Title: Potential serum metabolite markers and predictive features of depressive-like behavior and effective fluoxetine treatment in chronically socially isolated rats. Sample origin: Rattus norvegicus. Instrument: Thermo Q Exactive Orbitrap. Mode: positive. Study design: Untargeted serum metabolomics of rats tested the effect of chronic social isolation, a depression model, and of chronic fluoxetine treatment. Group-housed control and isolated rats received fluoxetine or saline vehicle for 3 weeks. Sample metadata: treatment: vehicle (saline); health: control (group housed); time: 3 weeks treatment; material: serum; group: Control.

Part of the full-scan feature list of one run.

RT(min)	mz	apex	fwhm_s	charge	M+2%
26.43	88.039	3.7e5	67	-	-
26.43	90.055	3.5e5	47	-	-
26.43	141.113	2.1e5	97	-	-
26.43	67.042	2.0e5	47	-	-
26.43	354.931	3.3e4	33	-	-
26.43	62.060	2.7e4	111	-	-
26.43	178.990	2.5e4	14	-	-
26.43	270.191	1.9e4	64	-	-
26.48	132.102	6.5e5	40	-	-
26.48	130.159	5.2e5	57	-	-
26.48	120.055	1.1e5	184	-	-
26.48	139.050	3.4e4	50	-	-
26.48	133.063	2.8e4	47	-	-
26.76	83.040	4.3e4	54	-	-
26.76	96.057	2.4e4	37	-	-
26.87	60.045	3.9e5	17	-	-
26.87	81.047	5.6e4	114	-	-
26.87	97.063	1.9e4	37	-	-
26.93	106.052	5.2e4	40	-	-
26.93	238.111	2.1e4	20	-	-
27.10	224.011	3.3e5	13	-	-
27.10	67.042	2.2e5	24	-	-
27.10	141.958	1.0e5	13	-	-
27.10	226.012	9.5e4	13	-	-
27.10	183.989	9.4e4	13	-	-
27.10	83.069	8.5e4	13	-	-
27.10	131.533	5.6e4	13	-	-
27.10	106.052	5.1e4	64	-	-
27.10	354.931	4.9e4	13	-	-
27.10	155.974	4.5e4	13	-	-
27.10	195.993	3.1e4	13	-	-
27.10	111.020	3.0e4	24	-	-
27.10	97.968	2.9e4	34	-	-
27.10	113.963	2.6e4	64	-	-
27.10	179.014	2.6e4	34	-	-
27.10	228.007	2.4e4	13	-	-
27.10	198.004	2.4e4	24	-	-
27.27	64.016	6.2e5	20	-	-
27.27	88.076	5.4e5	84	-	-
27.27	240.105	2.2e4	27	-	-
